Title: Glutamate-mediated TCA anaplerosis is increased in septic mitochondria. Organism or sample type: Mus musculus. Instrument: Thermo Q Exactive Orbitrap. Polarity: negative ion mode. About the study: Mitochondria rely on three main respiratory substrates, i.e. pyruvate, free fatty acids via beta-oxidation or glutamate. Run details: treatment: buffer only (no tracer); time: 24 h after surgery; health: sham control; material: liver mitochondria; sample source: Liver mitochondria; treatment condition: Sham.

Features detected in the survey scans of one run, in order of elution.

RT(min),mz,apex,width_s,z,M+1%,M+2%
18.01,75.009,8.8e5,9,-,-,-
18.01,115.921,4.8e5,5,-,-,-
18.04,89.025,6.9e5,10,-,-,-
18.04,295.113,3.9e5,11,1,18,-
18.05,103.040,3.4e6,3,-,-,-
18.05,105.038,6.6e5,11,-,-,-
18.05,119.035,2.6e5,5,-,-,-
18.07,404.133,2.7e5,9,1,20,-
18.09,286.240,2.3e6,43,-,-,-
18.09,426.024,5.0e5,16,1,16,-
18.09,334.178,2.4e5,12,-,-,-
18.11,214.182,1.4e6,3,-,-,-
18.11,319.214,6.9e5,16,1,20,-
18.11,448.006,2.0e5,14,1,12,-
18.13,341.196,2.5e6,16,1,18,2
18.13,115.921,4.4e5,6,-,-,-
18.14,423.199,4.8e5,17,-,-,-
18.14,287.243,4.0e5,43,-,-,-
18.18,159.107,7.1e5,8,-,-,-
18.19,122.025,8.1e5,4,-,-,-
18.19,155.072,4.0e5,33,1,8,-
18.20,214.182,1.4e6,6,-,-,-
18.21,105.038,6.1e5,6,-,-,-
18.22,73.030,2.8e5,20,-,-,-
18.22,115.921,5.0e5,2,-,-,-
18.23,75.009,8.3e5,6,-,-,-
18.23,159.107,6.2e5,10,-,-,-
18.23,119.035,2.6e5,14,-,-,-
18.26,115.921,4.6e5,4,-,-,-
18.28,145.087,3.3e6,9,-,-,-
18.35,119.035,2.3e5,4,-,-,-
18.36,263.054,2.1e5,11,1,16,-
18.41,159.107,2.9e5,12,-,-,-
18.54,295.113,2.1e5,10,1,20,-
18.63,73.030,5.2e5,42,-,-,-
18.64,119.035,2.4e5,16,-,-,-
18.66,227.091,9.0e5,23,1,11,-
18.67,214.182,1.8e6,28,-,-,-
18.70,263.141,4.6e5,10,1,13,-
18.75,103.040,4.1e6,6,-,-,-
18.76,165.020,1.2e6,8,1,8,-
18.76,119.035,2.2e5,11,-,-,-
18.77,103.040,4.2e6,4,-,-,-
18.77,214.182,1.8e6,7,-,-,-
18.79,549.954,2.2e5,15,1,13,-
18.81,505.991,1.4e6,16,-,-,-
18.81,527.972,5.4e5,16,1,12,-
18.90,121.030,1.1e6,170,-,-,-
18.90,142.124,5.6e5,83,1,10,-
18.90,113.025,1.9e5,236,-,-,-
18.93,214.182,1.9e6,11,-,-,-
19.03,103.040,4.5e6,4,-,-,-
19.04,174.114,5.0e5,60,1,8,-
19.04,119.035,2.8e5,15,-,-,-
19.14,175.098,1.8e6,8,-,-,-
19.14,150.002,5.5e5,40,-,-,-
19.16,359.160,3.6e5,9,1,17,-
19.16,316.168,2.5e5,8,-,-,-
19.17,119.035,3.0e5,11,-,-,-
19.21,99.007,2.2e5,50,-,-,-
19.28,175.098,2.7e6,15,1,8,-
19.28,129.056,4.7e5,21,1,7,-
19.36,345.277,2.7e5,11,1,22,-
19.37,113.022,6.1e5,50,-,-,-
19.37,241.193,3.7e5,8,1,15,-
19.37,227.177,3.4e5,11,1,16,-
19.37,415.319,3.0e5,9,-,-,-
19.37,359.160,2.7e5,9,1,23,-
19.37,285.256,2.3e5,9,1,16,-
19.38,181.010,3.3e5,57,-,-,-
19.38,246.982,2.8e5,37,-,-,-
19.40,223.021,3.3e6,77,1,6,1
19.40,263.014,6.7e5,17,1,7,-
19.40,427.021,2.2e5,14,-,-,-
19.41,305.024,2.2e6,56,1,9,-
19.41,387.028,1.1e6,44,-,-,-
19.41,345.017,7.0e5,11,1,8,-
19.41,469.031,2.6e5,21,-,-,-
19.42,127.002,1.6e6,83,-,-,-
19.42,241.070,2.0e5,15,-,-,-
19.43,169.049,5.0e5,123,-,-,-
19.43,209.005,2.5e5,63,-,-,-
19.44,365.033,1.4e6,14,1,11,3
19.44,229.058,3.5e5,17,-,-,-
19.44,291.009,2.5e5,40,-,-,-
19.46,447.037,5.4e5,14,-,-,-
19.46,301.115,2.7e5,20,-,-,-
19.46,156.991,2.6e5,50,-,-,-
19.46,269.014,2.3e5,16,-,-,-
19.46,143.022,2.1e5,118,-,-,-
19.46,236.993,1.9e5,17,-,-,-
19.47,283.030,2.9e6,15,1,5,13
19.47,202.027,1.4e6,15,1,5,7
19.47,187.010,5.1e5,16,1,11,-
19.47,159.067,2.9e5,23,-,-,-
19.47,185.031,2.5e5,17,-,-,-
19.47,367.031,2.1e5,14,-,-,-
19.48,383.119,3.0e5,17,-,-,-
19.48,339.000,2.6e5,21,-,-,-
19.48,359.016,2.4e5,15,-,-,-
19.48,325.018,2.3e5,20,-,-,-
19.48,300.011,2.2e5,21,-,-,-
19.49,311.061,1.9e5,17,-,-,-
19.50,220.997,2.7e5,21,-,-,-
19.50,327.056,2.1e5,17,-,-,-
19.51,284.030,2.9e5,15,-,-,-
19.52,111.082,1.1e6,20,1,8,-
19.52,189.009,1.0e6,26,-,-,-
19.52,119.035,2.0e5,12,-,-,-
19.53,103.040,4.7e6,4,-,-,-
19.53,299.007,2.3e6,23,-,-,-
19.53,317.093,4.5e5,26,-,-,-
19.53,463.014,4.3e5,20,-,-,-
19.53,174.993,3.7e5,24,-,-,-
19.54,202.988,6.5e5,21,-,-,-
19.54,237.075,6.0e5,15,1,13,-
19.54,155.072,4.0e5,37,-,-,-
19.55,381.011,1.4e6,23,1,12,-
19.55,405.114,2.4e5,60,1,20,-
19.56,399.097,2.7e5,26,1,16,-
19.57,189.980,2.8e5,22,-,-,-
19.58,245.035,3.5e5,21,-,-,-
19.58,261.030,3.2e5,27,-,-,-
19.63,341.196,2.1e5,121,1,20,-
19.69,185.044,1.2e6,120,-,-,-
19.70,323.110,8.1e5,119,-,-,-
19.71,241.107,4.4e6,81,-,-,-
19.72,267.047,2.4e5,80,-,-,-
19.74,137.025,1.0e6,15,1,8,-
19.74,93.035,7.4e5,15,-,-,-
19.77,170.083,1.3e6,17,-,-,-
19.78,240.125,2.8e5,15,-,-,-
19.81,171.067,6.4e5,12,-,-,-
19.81,127.077,4.2e5,13,-,-,-
19.81,135.046,2.9e5,14,-,-,-
19.81,670.206,2.1e5,10,1,30,-
19.81,99.926,1.9e5,141,-,-,-
19.82,626.243,6.1e5,10,1,29,7
19.83,214.182,3.4e6,52,-,-,-
19.84,648.225,2.8e5,10,1,28,-
19.86,105.038,7.3e5,205,-,-,-
19.87,127.015,1.2e6,290,1,5,-
19.87,75.009,9.4e5,200,-,-,-
19.87,116.929,6.0e5,181,-,-,-
19.87,126.905,5.1e5,115,-,-,-
19.87,119.035,2.2e5,13,-,-,-
19.93,146.025,5.7e5,209,-,-,-
19.96,122.025,1.1e6,205,-,-,-
19.97,119.035,2.0e5,2,-,-,-
20.00,357.313,2.4e5,22,-,-,-
20.00,119.035,2.2e5,2,-,-,-
20.04,214.182,3.7e6,48,-,-,-
20.04,200.946,4.0e5,96,-,-,-
20.05,119.035,2.1e5,4,-,-,-
20.07,296.185,4.5e5,87,1,16,-
20.08,282.949,2.5e5,70,-,-,-
20.11,115.921,1.1e6,136,-,-,-
20.11,89.025,8.6e5,213,-,-,-
20.11,130.945,2.1e5,136,-,-,-
20.14,311.141,6.2e5,15,-,-,-
20.27,169.088,4.2e5,31,1,11,-
20.28,321.229,3.8e5,75,1,19,-
20.28,119.035,2.5e5,4,-,-,-
20.28,197.096,2.3e5,55,-,-,-
20.30,183.103,4.4e5,14,1,12,-
20.30,323.077,2.8e5,8,1,17,-
20.31,241.074,3.2e6,9,1,12,-
20.39,221.140,6.5e5,83,1,12,-
20.40,215.185,4.8e5,150,-,-,-
20.41,203.130,1.1e6,90,-,-,-
20.42,144.103,7.6e5,58,-,-,-
20.42,119.035,2.3e5,4,-,-,-
20.46,228.198,3.0e5,136,-,-,-
20.48,326.160,2.3e5,12,-,-,-
20.49,244.156,3.0e6,14,1,12,-
20.59,119.035,2.0e5,8,-,-,-
20.65,103.040,4.9e6,2,-,-,-
20.68,198.114,1.9e6,12,1,11,-
20.71,579.029,7.9e5,8,1,19,5
20.71,601.011,2.4e5,7,1,21,-
20.71,163.041,2.0e5,18,-,-,-
20.73,300.219,3.8e5,14,1,21,-
20.76,708.625,3.3e5,5,1,13,-
20.76,76.241,3.2e5,7,-,-,-
20.76,790.126,2.1e5,9,-,-,-
20.76,76.240,2.0e5,7,-,-,-
20.77,187.098,4.7e6,5,1,10,-
20.77,708.124,2.6e6,7,1,21,3
20.78,209.080,1.9e6,10,1,9,-
20.78,291.084,4.0e5,11,1,16,-
20.79,103.040,4.6e6,2,-,-,-
20.82,125.098,7.5e5,19,1,9,-
20.83,151.077,2.9e5,10,-,-,-
20.83,119.035,2.2e5,35,-,-,-
20.83,274.167,2.0e5,14,-,-,-
20.85,209.068,2.6e5,113,-,-,-
20.95,411.397,4.0e5,17,1,29,-
20.98,103.040,4.8e6,2,-,-,-
20.99,241.107,3.7e6,21,-,-,-
20.99,335.110,5.5e5,17,-,-,-
21.00,253.107,2.5e6,14,1,13,-
21.01,172.107,2.5e6,15,1,4,-
21.01,135.046,2.2e6,2,-,-,-
21.01,285.133,7.9e5,18,1,13,-
21.04,241.107,3.4e6,3,-,-,-
21.04,193.085,7.3e5,17,-,-,-
21.04,113.098,3.1e5,14,-,-,-
21.05,183.103,3.0e5,12,-,-,-
21.08,217.049,1.4e6,8,1,11,-
21.08,621.039,1.3e6,6,1,17,5
21.08,136.049,6.7e5,9,1,6,6
21.08,186.114,6.3e5,16,1,11,-
21.08,643.021,2.4e5,8,1,20,-
21.10,256.229,1.1e6,18,1,19,-
21.11,96.960,2.0e6,127,-,-,-
21.11,172.098,1.0e6,16,1,8,-
21.11,329.504,3.8e5,10,2,24,-
21.12,660.014,2.3e6,9,1,16,-
21.12,318.513,1.7e6,9,1,6,-
21.12,681.995,1.0e6,11,1,17,-
21.12,70.895,2.5e5,9,-,-,-
21.12,627.124,2.3e5,6,1,24,-
21.13,671.005,3.4e5,9,2,44,-
21.14,244.156,1.0e6,12,1,13,-
21.14,319.015,2.5e5,11,2,38,-
21.16,214.182,3.1e6,8,-,-,-
21.16,533.176,3.0e5,7,-,-,-
21.16,287.243,2.5e5,119,-,-,-
21.18,110.976,2.4e6,150,-,-,-
21.18,165.980,2.8e5,16,-,-,-
21.18,95.953,2.0e5,103,-,-,-
21.19,241.107,3.6e6,8,-,-,-
21.19,269.089,3.0e5,123,-,-,-
21.24,173.119,2.3e5,12,-,-,-
21.25,241.107,3.5e6,5,-,-,-
21.25,280.160,3.2e5,139,-,-,-
21.29,168.067,3.4e5,36,-,-,-
21.29,375.280,2.2e5,30,-,-,-
21.29,125.061,2.2e5,29,-,-,-
21.32,141.092,1.3e6,18,-,-,-
21.32,173.130,2.1e5,164,-,-,-
21.38,87.130,1.9e5,2,-,-,-
21.39,399.324,1.2e6,31,1,24,-
21.39,621.039,5.5e5,7,1,20,-
21.39,119.035,2.2e5,13,-,-,-
21.41,806.130,2.2e6,9,1,32,7
21.41,87.131,4.9e5,6,-,-,-
21.41,87.130,3.2e5,7,-,-,-
21.41,214.146,3.0e5,11,1,14,-
21.41,806.632,2.8e5,8,1,14,-
21.42,391.573,7.2e5,8,2,30,-
21.43,339.303,8.6e5,32,1,22,-
21.45,776.109,2.2e5,14,1,29,-
21.48,103.040,4.9e6,11,-,-,-
21.49,103.040,4.1e6,4,-,-,-
21.49,357.313,3.2e5,16,-,-,-
21.50,372.041,2.3e5,8,2,30,-
21.51,744.084,2.3e6,9,1,23,5
21.51,495.103,3.0e5,7,2,35,-
21.52,371.540,1.1e6,8,1,6,-
21.52,766.065,4.6e5,9,1,28,8
21.52,227.130,2.3e5,11,1,16,-
21.54,303.139,5.1e5,8,1,17,-
21.54,788.047,2.0e5,8,-,-,-
21.55,241.107,3.5e6,5,-,-,-
21.55,139.077,8.1e5,11,-,-,-
21.55,197.119,7.9e5,16,1,13,-
21.58,499.414,7.4e5,16,-,-,-
21.58,652.048,6.0e5,8,1,20,5
21.61,500.417,2.3e5,14,1,19,-
21.64,101.025,6.5e5,9,-,-,-
21.65,728.152,3.0e6,7,1,25,4
21.65,750.134,5.5e5,7,1,25,-
21.65,159.108,4.2e5,11,-,-,-
21.67,323.110,1.0e6,17,-,-,-
21.67,127.015,8.4e5,4,-,-,-
21.67,405.113,2.5e5,21,1,19,-
21.67,279.053,2.1e5,13,-,-,-
21.68,122.025,5.4e5,6,-,-,-
21.70,524.292,3.5e5,9,1,18,-
21.71,423.199,7.4e5,12,1,21,-
21.71,705.379,3.0e5,8,1,36,-
21.71,523.170,2.1e5,6,1,29,-
21.72,605.291,2.1e5,10,1,33,-
21.72,160.110,1.9e5,3,-,-,-
21.73,523.288,1.2e6,9,-,-,-
21.75,159.106,1.3e6,12,-,-,-
21.75,145.087,1.0e6,3,-,-,-
21.75,244.081,6.3e5,23,1,11,-
21.75,217.062,3.6e5,15,-,-,-
21.78,285.133,4.3e5,26,-,-,-
21.79,142.124,2.3e5,11,-,-,-
21.88,103.040,3.3e6,13,-,-,-
21.88,245.097,4.5e5,8,1,11,7
21.88,321.229,3.3e5,33,-,-,-
21.93,184.098,5.5e5,10,1,12,-
21.95,103.040,3.6e6,4,-,-,-
21.95,186.114,9.1e5,16,-,-,-
21.95,256.120,3.0e5,9,1,16,-
21.98,663.049,5.8e5,6,1,22,6
21.99,145.087,2.2e6,14,-,-,-
22.04,115.077,2.8e5,13,-,-,-
22.07,253.052,5.4e5,10,1,15,-
22.08,103.040,4.1e6,4,-,-,-
22.08,197.119,5.3e5,15,-,-,-
22.08,183.005,2.1e5,6,-,-,-
22.09,139.077,5.5e5,16,1,10,-
22.12,159.100,3.1e5,7,-,-,-
22.12,159.100,2.9e5,13,-,-,-
22.12,201.114,2.2e5,10,-,-,-
22.15,103.040,3.8e6,5,-,-,-
22.16,517.424,4.6e5,17,1,35,-
22.19,214.146,2.5e5,16,-,-,-
22.21,357.313,2.0e6,17,1,24,-
22.21,207.013,1.2e6,8,1,10,4
22.22,103.040,4.6e6,8,-,-,-
22.22,99.009,2.3e5,186,-,-,-
22.28,103.040,4.7e6,4,-,-,-
22.29,127.015,1.0e6,78,-,-,-
22.29,158.119,8.3e5,60,1,10,-
22.29,218.141,8.1e5,73,-,-,-
22.33,214.182,2.4e6,48,-,-,-
22.33,101.025,7.5e5,328,-,-,-
22.34,103.040,3.5e6,4,-,-,-
22.39,144.103,3.4e5,27,1,9,-
22.39,208.135,2.8e5,16,1,14,-
22.40,227.130,2.0e5,15,-,-,-
22.42,159.107,2.7e5,11,-,-,-
22.42,240.161,2.5e5,11,1,16,-
22.42,297.219,1.9e5,11,1,24,-
22.43,225.114,2.0e5,10,-,-,-
22.43,242.177,2.0e5,10,1,20,-
22.45,228.161,6.7e5,15,1,14,-
22.45,216.125,4.3e5,8,1,11,-
22.47,255.086,9.7e5,9,1,13,-
22.47,337.089,2.2e5,8,-,-,-
22.48,173.082,3.8e6,9,1,8,-
22.48,85.030,3.7e5,12,-,-,-
22.50,428.134,2.9e5,7,-,-,-
22.50,641.317,2.1e5,6,1,37,-
22.55,212.130,4.4e6,3,-,-,-
22.55,241.107,3.3e6,2,-,-,-
22.55,288.183,2.6e6,5,-,-,-
22.55,203.130,3.2e5,75,1,12,-
22.56,170.119,2.0e5,18,-,-,-
22.58,317.155,4.3e5,8,1,16,-
22.59,119.035,1.9e5,6,-,-,-
22.60,388.272,4.3e5,11,1,24,-
22.61,288.183,3.6e6,4,1,16,-
22.61,128.108,1.1e6,10,1,7,-
22.61,264.138,3.1e5,11,-,-,-
22.61,294.133,2.6e5,8,1,19,-
22.62,300.255,2.9e6,5,-,-,-
22.63,652.212,2.3e5,6,1,34,-
22.64,810.070,7.1e5,16,-,-,-
22.64,198.114,3.5e5,11,1,16,-
22.65,288.183,3.4e6,5,-,-,-
22.65,85.126,2.2e5,12,-,-,-
22.65,382.552,4.6e6,13,2,26,-
22.65,96.960,1.1e6,412,-,-,-
22.65,244.156,3.8e5,25,-,-,-
22.65,173.119,2.2e5,9,-,-,-
22.66,300.255,3.8e6,9,-,-,-
22.66,241.107,3.2e6,5,-,-,-
22.66,393.543,1.0e6,14,2,26,-
22.66,89.025,8.0e5,326,-,-,-
22.66,75.009,7.8e5,326,-,-,-
22.66,280.160,2.8e5,51,-,-,-
22.66,535.087,2.6e5,21,1,14,-
22.66,119.035,2.0e5,11,-,-,-
22.67,788.089,1.2e6,15,1,25,5
22.71,279.082,3.3e6,3,1,14,5
22.73,245.094,2.5e5,6,1,15,-
22.75,143.072,2.1e5,13,-,-,-
22.82,300.255,3.3e6,3,-,-,-
22.84,240.125,1.1e6,7,-,-,-
22.85,241.107,3.5e6,69,-,-,-
22.88,159.107,2.5e5,7,-,-,-
22.91,284.224,1.0e6,13,1,17,-
22.91,201.114,6.5e5,8,1,12,-
22.91,268.193,2.0e5,11,1,16,-
22.95,357.313,4.1e6,15,1,22,-
22.96,103.040,4.8e6,4,-,-,-
22.96,301.259,1.5e6,12,-,-,-
22.96,517.424,6.9e5,12,1,33,-
22.96,242.141,4.9e5,9,1,13,-
22.96,314.235,4.6e5,8,1,20,-
22.96,393.290,4.4e5,11,1,20,29
22.96,196.062,2.3e5,8,-,-,-
22.96,241.088,2.1e5,8,-,-,-
22.97,168.990,1.5e6,3,-,-,-
22.99,241.157,2.0e5,14,-,-,-
23.00,212.980,2.8e6,2,-,-,-
23.01,403.557,4.5e6,13,2,26,-
23.02,830.098,1.5e6,12,1,25,6
23.02,89.794,2.1e5,10,-,-,-
23.03,852.080,5.1e5,12,1,27,-
23.04,321.045,1.6e6,5,1,16,4
23.04,414.548,1.1e6,13,2,31,-
23.05,154.088,1.3e6,9,1,9,-
